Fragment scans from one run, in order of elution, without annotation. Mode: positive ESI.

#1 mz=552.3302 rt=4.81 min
(552.335,100.00),(184.074,74.37),(534.326,26.81),(104.106,19.59),(271.192,15.27),(462.755,14.70),(375.266,12.68),(373.285,12.39),(453.247,11.53),(186.071,10.95),(255.153,10.38),(508.095,10.38),(538.320,9.22),(550.313,9.22),(105.110,8.94),(519.203,8.94),(346.738,8.64),(541.714,8.64),(230.099,8.36),(240.102,8.36),(197.984,7.78),(247.175,7.78),(86.089,7.50),(296.107,7.20),(170.082,6.92),(357.275,6.63),(409.123,6.63),(531.235,6.34)

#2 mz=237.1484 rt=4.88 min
(178.124,100.00),(237.152,68.46),(135.079,37.23),(168.992,16.31),(167.016,15.95),(182.099,14.18),(80.087,13.48),(181.091,13.12),(97.992,12.41),(211.989,12.41),(149.095,11.70),(119.088,10.28),(113.060,9.58),(124.120,9.58),(165.967,5.67),(135.171,5.32)

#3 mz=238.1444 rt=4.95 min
(238.146,100.00),(178.121,62.06),(179.127,11.04),(189.174,7.78),(141.851,7.62),(153.090,7.46),(95.082,7.15),(139.108,7.15),(215.060,7.15),(108.077,7.00),(123.080,7.00),(148.078,6.69),(201.169,6.22),(221.116,6.22),(141.981,6.06),(192.120,5.76),(93.069,5.60),(79.053,5.13),(162.093,5.13),(180.111,5.13),(177.057,4.98),(196.065,4.98),(113.057,4.67),(178.939,4.51),(189.131,4.35),(191.139,4.20),(177.121,4.04),(179.105,4.04)

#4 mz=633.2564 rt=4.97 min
(299.139,100.00),(300.142,28.54),(633.254,26.93),(427.151,13.54),(190.090,8.40),(412.204,7.18),(271.145,6.52),(254.099,6.45),(282.119,6.36),(429.175,6.04),(166.070,5.87),(211.118,5.30),(630.844,5.22),(430.169,4.97),(225.101,4.73),(277.144,4.73),(317.108,4.57),(141.106,4.49),(411.154,4.40),(239.114,4.32),(475.507,4.32),(615.234,4.32),(194.088,4.08),(131.081,4.00),(251.079,4.00),(281.183,4.00),(381.144,4.00),(189.165,3.83)

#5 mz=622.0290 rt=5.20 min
(622.027,100.00),(540.000,10.38),(331.954,9.70),(413.977,7.97),(269.940,7.07),(129.103,5.71),(225.926,5.64),(245.936,5.49),(329.958,5.34),(475.992,5.11),(351.957,4.96),(123.076,4.89),(541.005,4.81),(455.984,4.36),(288.934,4.21),(244.924,4.14),(229.920,3.99),(250.914,3.91),(267.938,3.91),(290.007,3.91),(393.975,3.91),(173.968,3.84),(243.938,3.84),(247.019,3.68),(327.967,3.68),(603.977,3.68),(477.988,3.61),(185.952,3.38)

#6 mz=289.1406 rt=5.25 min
(289.142,100.00),(149.030,10.27),(179.000,9.03),(260.134,8.83),(169.081,8.22),(207.144,7.80),(249.114,7.80),(175.112,7.60),(223.122,6.98),(231.185,6.37),(231.123,6.16),(163.053,5.34),(209.134,4.93),(250.048,4.93),(167.102,4.72),(179.142,4.11),(236.095,3.70),(274.018,3.49)

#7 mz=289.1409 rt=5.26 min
(289.144,100.00),(113.094,15.30),(139.020,15.30),(111.000,14.55),(236.983,14.55),(258.094,14.55),(143.112,13.81),(141.163,13.06),(208.119,13.06),(236.117,12.68),(147.083,10.45),(162.042,10.45),(237.180,9.70),(287.199,7.46)

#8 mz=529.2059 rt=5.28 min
(529.201,100.00),(353.169,23.74),(327.996,17.15),(354.170,13.45),(161.049,12.93),(519.004,12.93),(184.077,12.40),(313.114,12.40),(376.048,12.14),(308.157,11.08),(269.918,10.82),(527.277,10.55),(477.311,10.03),(456.186,9.76),(307.180,9.50),(319.101,9.50),(331.112,9.50),(369.118,9.50),(179.047,9.23),(383.040,9.23),(465.194,9.23),(483.183,9.23),(149.132,8.97),(301.112,8.97),(447.154,8.97),(271.244,8.71),(76.040,8.44),(279.195,8.44)

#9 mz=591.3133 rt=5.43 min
(591.318,100.00),(415.281,44.53),(199.022,43.21),(416.284,15.10),(217.027,13.77),(365.328,12.07),(285.145,11.51),(320.297,11.13),(359.289,10.94),(335.245,10.38),(433.301,9.44),(301.161,9.06),(334.115,9.06),(280.185,8.87),(235.793,8.49),(377.233,8.49),(470.288,8.49),(457.262,8.30),(572.422,8.30),(574.327,8.11),(110.100,7.92),(353.071,7.92),(162.998,7.73),(203.001,7.73),(149.134,7.55),(518.205,7.17),(181.127,6.98),(412.358,6.98)

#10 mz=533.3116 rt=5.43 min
(184.074,100.00),(518.322,46.90),(357.284,22.79),(518.362,17.70),(358.286,15.04),(185.079,13.50),(104.106,12.61),(517.262,12.17),(531.311,10.62),(242.063,10.40),(436.291,10.40),(192.105,10.17),(465.701,9.74),(86.100,9.29),(321.933,9.29),(208.096,9.07),(449.114,8.85),(291.263,8.40),(309.164,8.40),(211.141,8.18),(263.159,8.18),(189.025,7.97),(204.033,7.97),(357.246,7.97),(140.066,7.75),(439.310,7.75),(516.308,7.75),(184.034,7.52)

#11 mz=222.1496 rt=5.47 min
(149.023,100.00),(177.056,61.72),(176.139,17.85),(222.148,17.85),(161.096,12.55),(167.036,6.60),(178.064,5.95),(121.085,5.82),(163.065,5.56),(166.134,5.43),(147.048,5.18),(177.127,4.79),(163.147,4.53),(176.077,4.53),(150.026,4.40),(195.108,4.40),(91.053,4.01),(133.102,4.01),(147.115,4.01),(137.059,3.88),(137.133,3.75),(141.095,3.62),(153.986,3.49),(181.118,3.23),(87.082,2.98),(197.014,2.46),(85.061,2.20)

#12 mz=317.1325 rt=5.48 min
(299.142,100.00),(188.092,19.87),(300.115,16.99),(163.088,14.58),(262.143,14.58),(189.101,13.90),(191.082,12.59),(272.104,12.14),(299.098,11.70),(245.096,11.26),(277.206,11.26),(187.147,9.49),(257.257,9.49),(177.106,9.27),(269.126,9.27),(126.138,9.05),(143.085,9.05),(295.081,8.83),(186.072,8.61),(261.167,8.39),(261.121,8.17),(281.131,8.17),(81.071,7.95),(159.888,7.95),(309.133,7.95),(142.078,7.73),(162.946,7.73),(240.123,7.73)

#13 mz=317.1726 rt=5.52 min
(299.158,100.00),(317.175,85.45),(300.164,26.98),(181.108,16.26),(195.109,15.22),(201.090,14.88),(251.179,14.88),(133.093,14.54),(253.210,14.18),(121.100,13.15),(263.060,13.15),(173.138,12.46),(205.122,12.46),(283.954,12.46),(299.240,12.46),(315.203,12.46),(184.079,11.77),(258.118,11.77),(203.107,11.42),(229.046,11.42),(201.005,11.07),(297.138,11.07),(204.098,10.72),(244.130,10.72),(301.218,10.72),(302.166,10.72),(245.228,10.38),(199.174,10.03)

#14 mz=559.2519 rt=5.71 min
(291.121,100.00),(184.073,99.71),(542.323,64.79),(543.334,16.08),(104.105,13.76),(125.000,13.15),(544.333,10.82),(185.074,8.59),(291.076,8.39),(292.118,6.47),(557.306,6.27),(145.110,5.46),(255.158,4.85),(293.219,4.75),(142.021,4.65),(293.123,4.65),(299.111,4.35),(422.168,4.35),(138.105,4.25),(422.678,4.14),(429.072,4.04),(215.118,3.94),(248.055,3.94),(210.114,3.84),(254.974,3.84),(81.030,3.74),(259.177,3.74),(262.905,3.74)

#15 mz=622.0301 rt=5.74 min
(622.030,100.00),(335.217,11.49),(540.004,10.07),(373.955,7.95),(229.925,7.86),(477.984,7.78),(393.970,6.98),(186.962,6.18),(359.260,5.83),(455.987,5.83),(619.304,5.65),(245.937,5.12),(184.968,4.95),(267.939,4.68),(274.937,4.68),(204.972,4.50),(105.070,4.42),(124.999,4.33),(184.074,4.33),(541.240,4.33),(245.178,4.15),(343.254,4.06),(558.031,3.98),(206.975,3.89),(332.928,3.89),(372.932,3.89),(526.245,3.89),(311.943,3.80)

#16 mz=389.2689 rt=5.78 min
(389.272,100.00),(177.130,16.76),(97.065,16.21),(371.264,16.21),(387.215,15.54),(353.247,15.27),(195.139,12.57),(356.302,9.86),(81.069,9.59),(387.320,9.33),(99.043,7.70),(157.095,7.43),(201.166,7.43),(372.265,7.43),(385.161,7.03),(387.248,6.76),(121.068,6.62),(107.086,6.22),(329.037,6.22),(85.064,6.08),(349.103,5.81),(373.225,5.81),(123.045,5.68),(105.071,5.54),(159.116,5.54),(201.131,5.54),(139.035,5.40),(143.087,5.40)

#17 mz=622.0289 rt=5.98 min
(622.026,100.00),(540.008,13.01),(267.940,4.71),(274.932,4.04),(455.985,3.31),(331.961,3.25),(287.949,3.09),(269.937,2.97),(311.955,2.92),(359.265,2.92),(476.000,2.86),(558.023,2.80),(228.912,2.75),(250.910,2.75),(289.941,2.75),(481.173,2.69),(353.284,2.52),(445.270,2.47),(373.964,2.41),(443.362,2.36),(181.118,2.30),(361.200,2.30),(174.092,2.24),(351.102,2.24),(229.926,2.19),(227.932,2.13),(246.919,2.13),(375.108,2.13)

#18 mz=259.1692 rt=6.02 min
(259.171,100.00),(203.109,30.83),(188.082,18.23),(127.012,14.48),(245.114,13.67),(145.066,10.99),(237.124,10.72),(119.089,8.85),(155.138,8.85),(201.088,8.85),(143.005,8.58),(125.094,8.31),(204.118,8.04),(197.050,7.78),(158.963,7.51),(238.051,6.43),(163.151,5.36),(194.982,5.09),(160.089,4.56)

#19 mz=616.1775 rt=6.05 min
(616.177,100.00),(498.145,46.68),(557.159,36.11),(479.216,17.96),(497.146,15.31),(499.158,14.37),(478.209,10.96),(558.013,10.21),(559.181,9.64),(297.010,9.45),(231.136,9.08),(558.178,9.08),(610.080,9.08),(439.177,8.32),(614.172,8.32),(352.936,8.13),(373.158,8.13),(438.320,7.94),(363.183,7.75),(478.003,7.75),(276.234,7.56),(324.169,7.37),(496.160,7.37),(555.322,7.18),(195.112,6.99),(257.140,6.99),(171.123,6.81),(312.836,6.81)

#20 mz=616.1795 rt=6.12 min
(616.180,100.00),(498.151,54.98),(557.162,45.56),(539.995,23.61),(558.172,21.39),(232.925,21.11),(527.110,20.84),(279.197,20.56),(212.917,16.39),(302.067,14.44),(191.177,14.17),(115.039,13.61),(404.826,13.33),(351.123,13.06),(497.154,13.06),(474.323,12.50),(153.088,12.22),(614.185,11.39),(227.956,11.11),(408.980,11.11),(248.088,10.83),(290.936,10.83),(350.969,10.83),(379.182,10.55),(393.962,10.55),(510.174,10.55),(299.137,10.28),(499.164,10.00)

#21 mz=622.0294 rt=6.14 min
(622.028,100.00),(255.213,57.96),(273.220,20.06),(449.251,11.54),(477.982,11.24),(256.215,11.17),(450.258,10.88),(447.316,10.21),(540.007,8.59),(225.931,8.45),(429.301,7.86),(247.933,7.64),(246.922,7.57),(173.138,7.35),(457.981,7.20),(430.305,6.24),(229.923,5.95),(475.990,5.73),(448.317,5.44),(274.930,5.07),(413.984,5.07),(309.170,4.78),(145.103,4.63),(244.918,4.63),(393.979,4.48),(254.925,4.26),(159.116,4.19),(279.188,4.19)

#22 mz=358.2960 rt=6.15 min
(358.299,100.00),(85.028,34.30),(299.220,8.88),(338.272,6.48),(341.207,3.70),(338.981,3.33),(77.005,3.21),(217.053,3.15),(227.125,3.15),(81.071,2.65),(302.121,2.65),(255.088,2.59),(325.207,2.59),(245.108,2.53),(119.087,2.47),(189.130,2.41),(356.250,2.41),(130.083,2.28),(285.124,2.28),(339.291,2.28),(341.251,2.16),(95.087,2.10),(128.061,2.10),(257.063,2.04),(298.060,2.04),(300.225,2.04),(307.265,2.04),(338.227,2.04)

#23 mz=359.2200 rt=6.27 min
(359.222,100.00),(341.216,28.15),(343.220,20.58),(342.216,19.49),(339.168,18.41),(131.089,18.05),(95.052,17.69),(264.154,17.69),(254.965,15.88),(305.114,15.88),(319.198,15.53),(209.118,15.16),(292.982,14.81),(140.005,14.44),(351.190,13.72),(172.941,13.00),(237.074,13.00),(301.215,13.00),(144.048,12.63),(213.171,12.63),(145.067,11.91),(175.112,11.91),(239.134,11.91),(297.151,11.91),(322.075,11.91),(145.098,11.55),(216.970,10.83),(325.209,10.83)

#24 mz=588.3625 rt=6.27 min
(588.368,100.00),(184.071,86.38),(104.106,69.63),(438.211,21.40),(344.173,19.46),(331.265,17.13),(151.156,16.74),(157.089,15.95),(107.083,15.56),(115.962,15.56),(392.289,15.56),(442.661,15.56),(481.050,15.56),(76.021,14.78),(256.008,14.39),(339.149,14.39),(479.147,14.01),(317.077,13.62),(418.168,13.62),(393.356,13.23),(347.106,12.45),(461.104,12.45),(152.961,12.06),(316.300,12.06),(323.160,11.68),(547.147,11.68),(585.393,11.68),(258.106,10.89)

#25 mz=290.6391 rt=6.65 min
(184.075,100.00),(112.989,58.40),(125.001,56.93),(104.106,53.27),(159.117,35.77),(219.039,33.57),(279.179,33.57),(118.925,32.13),(183.987,31.40),(241.002,30.66),(111.118,29.93),(229.119,29.93),(258.064,29.20),(107.085,28.47),(93.067,27.73),(95.085,27.73),(130.971,27.73),(252.098,27.73),(166.059,27.00),(191.885,27.00),(203.145,27.00),(279.835,27.00),(79.054,25.54),(192.956,24.82),(203.917,24.82),(206.798,24.82),(229.154,24.82),(248.124,24.82)

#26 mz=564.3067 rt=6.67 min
(564.312,100.00),(505.235,51.07),(104.105,31.81),(561.285,20.85),(561.309,19.25),(486.243,16.58),(223.020,14.98),(484.300,14.98),(337.272,13.37),(200.072,12.30),(136.973,12.03),(147.116,11.77),(413.705,11.77),(215.106,11.50),(511.309,11.50),(84.047,10.96),(236.026,10.96),(179.048,10.42),(154.021,10.16),(179.072,10.16),(117.069,9.89),(360.237,9.89),(508.312,9.89),(322.194,9.63),(394.297,9.09),(427.047,9.09),(452.748,9.09),(471.051,9.09)

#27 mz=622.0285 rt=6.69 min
(622.028,100.00),(540.021,12.59),(243.939,11.77),(104.106,9.96),(184.072,9.51),(413.982,8.61),(269.934,6.70),(558.016,6.16),(229.921,5.98),(210.917,5.80),(149.948,5.34),(311.941,5.07),(329.951,4.62),(391.986,4.53),(240.098,4.35),(247.927,4.35),(619.390,4.17),(620.406,4.17),(240.062,4.08),(270.918,4.08),(289.914,3.89),(331.954,3.81),(416.967,3.81),(269.019,3.71),(317.184,3.71),(601.736,3.62),(603.370,3.62),(479.323,3.53)

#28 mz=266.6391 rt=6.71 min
(184.074,100.00),(104.108,65.43),(180.959,46.22),(112.990,43.77),(158.040,33.79),(167.044,22.97),(130.025,15.41),(163.011,15.41),(210.967,15.41),(192.955,14.32),(95.084,13.24),(240.098,12.98),(254.926,11.89),(149.094,11.62),(136.896,11.35),(84.078,11.08),(216.979,11.08),(207.212,10.81),(238.003,10.81),(163.148,10.27),(169.121,10.27),(165.069,10.00),(247.167,10.00),(153.131,9.19),(237.101,9.19),(258.134,8.92)

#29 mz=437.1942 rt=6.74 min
(437.195,100.00),(417.320,18.58),(189.166,15.12),(435.267,13.82),(416.316,11.88),(356.241,10.80),(309.207,9.94),(199.150,9.72),(151.100,9.07),(275.086,9.07),(171.129,8.86),(217.213,8.42),(323.292,8.42),(163.017,8.21),(184.071,8.21),(369.199,8.21),(109.096,7.99),(123.112,7.99),(260.212,7.99),(334.101,7.99),(149.029,7.78),(153.089,7.78),(161.122,7.78),(201.086,7.78),(181.099,7.56),(233.848,7.56),(367.173,7.56),(133.066,7.34)

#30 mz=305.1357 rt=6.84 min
(305.133,100.00),(303.309,24.66),(83.084,20.54),(220.960,19.18),(284.295,19.18),(283.912,17.81),(222.037,17.47),(136.931,16.44),(263.165,15.41),(118.077,15.06),(233.136,14.72),(285.309,13.70),(286.300,12.67),(183.168,11.99),(246.123,11.99),(255.302,10.96),(83.046,10.61),(142.029,10.27),(125.022,9.93),(303.230,9.59),(110.103,9.25),(180.088,9.25),(183.068,8.91),(196.138,8.91),(109.068,7.88),(135.945,6.85),(250.186,6.85),(303.184,6.85)

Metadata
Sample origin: Homo sapiens
Instrument: maXis 4G
Preparation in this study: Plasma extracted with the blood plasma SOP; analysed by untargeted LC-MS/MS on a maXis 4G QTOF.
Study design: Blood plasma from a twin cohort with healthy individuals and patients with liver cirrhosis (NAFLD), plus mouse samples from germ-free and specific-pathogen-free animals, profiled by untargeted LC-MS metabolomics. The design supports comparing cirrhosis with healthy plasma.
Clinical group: healthy
Material: blood plasma
Study: Nobel twin study blood plasma
Tags: blood, serum, twins, NAFLD, Cirrhosis
